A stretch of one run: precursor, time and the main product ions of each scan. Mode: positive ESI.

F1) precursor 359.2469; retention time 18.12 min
strong (>30%): 70.0672 229.1590 269.0034 359.2469
medium (5-30%): 72.0828 86.0986 91.0565 104.9946 115.0891 183.1528 186.9990 211.1481 212.1433 244.1340

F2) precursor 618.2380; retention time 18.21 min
strong (>30%): 70.0671 229.1589
medium (5-30%): 86.0986 104.9946 115.0890 183.1527 186.9990 211.1481 244.1337 269.0033 360.1975 385.1857 555.3003 618.2376

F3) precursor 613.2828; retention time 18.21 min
strong (>30%): 70.0671 229.1589
medium (5-30%): 86.0986 95.0878 104.9946 115.0890 183.1526 186.9989 211.1480 244.1336 263.1436 269.0033 360.1978 555.3000

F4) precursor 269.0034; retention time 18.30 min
strong (>30%): 70.0671 104.9947 229.1589
medium (5-30%): 72.0828 86.0986 115.0891 116.0731 183.1527 186.9990 211.1481 212.1432 244.1337 254.1660 269.0034

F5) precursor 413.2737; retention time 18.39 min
strong (>30%): 70.0672 229.1590
medium (5-30%): 72.0828 86.0986 104.9947 115.0891 116.0731 120.0833 183.1528 186.9990 211.1481 244.1337 269.0036 385.1856

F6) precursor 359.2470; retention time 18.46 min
strong (>30%): 70.0671 229.1589 269.0034 359.2469
medium (5-30%): 72.0828 86.0986 104.9946 115.0891 116.0731 183.1528 186.9989 211.1481 212.1433 244.1336

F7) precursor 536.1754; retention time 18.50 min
strong (>30%): 70.0672 167.0587 229.1590 299.0672
medium (5-30%): 73.0489 91.0596 104.9947 149.0477 186.9990 269.0034 281.0561 300.0674 301.0637 344.9827

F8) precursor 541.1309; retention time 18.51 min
strong (>30%): 70.0671 167.0585 299.0669
medium (5-30%): 73.0488 91.0595 104.9946 149.0477 229.1588 269.0032 281.0559 300.0672 301.0636 344.9823 541.1302

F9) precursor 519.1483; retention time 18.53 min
strong (>30%): 167.0586 299.0671
medium (5-30%): 70.0671 73.0488 91.0596 149.0477 229.1588 239.0993 281.0558 300.0673 301.0638 344.9825 359.0347 415.0439

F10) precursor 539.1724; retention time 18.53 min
strong (>30%): 167.0586 299.0671
medium (5-30%): 70.0671 73.0488 91.0596 149.0477 229.1589 239.0993 281.0559 300.0673 301.0637 344.9825 359.0349 415.0441

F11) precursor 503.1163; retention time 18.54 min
strong (>30%): 167.0586 299.0670
medium (5-30%): 70.0671 73.0488 91.0596 149.0477 229.1588 239.0993 281.0559 300.0674 301.0637 344.9825 359.0348 415.0441

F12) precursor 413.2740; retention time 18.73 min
strong (>30%): 70.0671 229.1589 359.2467
medium (5-30%): 86.0985 115.0890 183.1527 186.9989 211.1480 212.1432 217.1375 244.1336 269.0033 360.1980 413.2738

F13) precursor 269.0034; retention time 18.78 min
strong (>30%): 70.0671 104.9946 229.1588
medium (5-30%): 72.0827 86.0985 115.0890 116.0730 183.1527 186.9989 195.1164 211.1479 244.1336 254.1658 269.0033

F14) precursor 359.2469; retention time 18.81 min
strong (>30%): 70.0671 229.1589 269.0033 359.2468
medium (5-30%): 72.0828 86.0985 104.9945 115.0890 183.1527 186.9988 211.1481 212.1432 244.1336 332.3369

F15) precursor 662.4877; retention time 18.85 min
strong (>30%): 70.0672 269.0034 521.4658 522.4693
medium (5-30%): 81.0720 83.0877 95.0878 104.9947 115.0891 120.9687 164.0114 186.9991 229.1590 244.1337

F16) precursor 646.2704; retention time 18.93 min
strong (>30%): 70.0671
medium (5-30%): 86.0986 104.9946 110.0737 115.0890 183.1528 186.9989 211.1481 217.1375 229.1590 244.1337 269.0033 355.0760 360.1975

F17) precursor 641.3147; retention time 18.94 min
strong (>30%): 70.0672 229.1590 269.0034 555.3006
medium (5-30%): 59.0623 86.0985 104.9946 115.0891 183.1528 186.9990 211.1480 244.1337 355.0766 360.1978

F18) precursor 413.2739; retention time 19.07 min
strong (>30%): 70.0672 229.1590
medium (5-30%): 72.0828 86.0986 104.9947 115.0891 183.1528 186.9990 211.1482 212.1432 244.1337 269.0034 359.2470 360.1978

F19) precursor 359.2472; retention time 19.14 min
strong (>30%): 70.0672 229.1590 359.2469
medium (5-30%): 72.0828 86.0986 104.9947 115.0891 116.0731 183.1528 186.9990 211.1481 212.1433 244.1338 269.0034

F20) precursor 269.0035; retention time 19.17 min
strong (>30%): 70.0672 104.9947 229.1590
medium (5-30%): 72.0828 86.0986 115.0891 116.0731 183.1529 186.9990 211.1482 212.1432 215.1432 244.1338 269.0035

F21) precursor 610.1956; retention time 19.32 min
strong (>30%): 70.0672 73.0489 355.0764
medium (5-30%): 91.0596 104.9947 115.0891 229.1589 239.0994 244.1338 269.0034 285.0149 299.0672 356.0769 555.3000

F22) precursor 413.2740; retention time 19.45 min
strong (>30%): 70.0672 229.1590
medium (5-30%): 72.0828 86.0986 104.9946 115.0891 183.1528 186.9991 211.1481 212.1432 244.1337 269.0033 359.2469 360.1977

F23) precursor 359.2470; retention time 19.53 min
strong (>30%): 70.0671 229.1590 269.0033 359.2468
medium (5-30%): 72.0828 86.0986 104.9946 115.0890 116.0731 183.1528 186.9990 211.1481 212.1432 244.1337

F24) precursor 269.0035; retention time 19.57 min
strong (>30%): 70.0672 104.9947 229.1590
medium (5-30%): 72.0828 86.0986 115.0891 116.0731 183.1528 186.9989 195.1166 211.1481 212.1433 244.1337 269.0034

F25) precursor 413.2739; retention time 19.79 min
strong (>30%): 70.0672 229.1590 269.0035 359.2469
medium (5-30%): 86.0986 104.9947 115.0891 183.1527 186.9990 211.1481 212.1432 244.1337 360.1982 413.2738

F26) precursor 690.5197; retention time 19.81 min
strong (>30%): 70.0671 164.0113 229.1588 244.1335 269.0032 549.4976 550.5009
medium (5-30%): 57.0717 71.0875 81.0720 83.0877 95.0877 115.0890 120.9687

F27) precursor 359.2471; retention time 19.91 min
strong (>30%): 70.0672 186.9990 229.1590 269.0035 359.2470
medium (5-30%): 72.0828 86.0986 104.9946 115.0891 183.1528 211.1481 212.1434 217.1378 244.1337

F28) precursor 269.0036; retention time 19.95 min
strong (>30%): 70.0672 104.9947 229.1590
medium (5-30%): 72.0829 86.0986 115.0891 116.0731 183.1528 186.9991 211.1481 212.1432 230.1626 244.1339 269.0034

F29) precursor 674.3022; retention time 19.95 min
strong (>30%): 70.0672
medium (5-30%): 86.0986 95.0878 104.9946 115.0891 118.0524 164.0114 183.1529 186.9990 229.1590 244.1337 269.0034 575.5142 674.3010

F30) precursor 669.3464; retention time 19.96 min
strong (>30%): 70.0671 95.0878 118.0523 186.9989 269.0034 575.5133
medium (5-30%): 81.0719 83.0876 104.9946 115.0889 120.9686 164.0113 229.1590 576.5168

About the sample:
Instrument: Q Exactive
Preparation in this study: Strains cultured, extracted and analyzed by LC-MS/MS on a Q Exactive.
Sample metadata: run type: pooled QC
Title: Tiny Earth JGI strains Batch 1
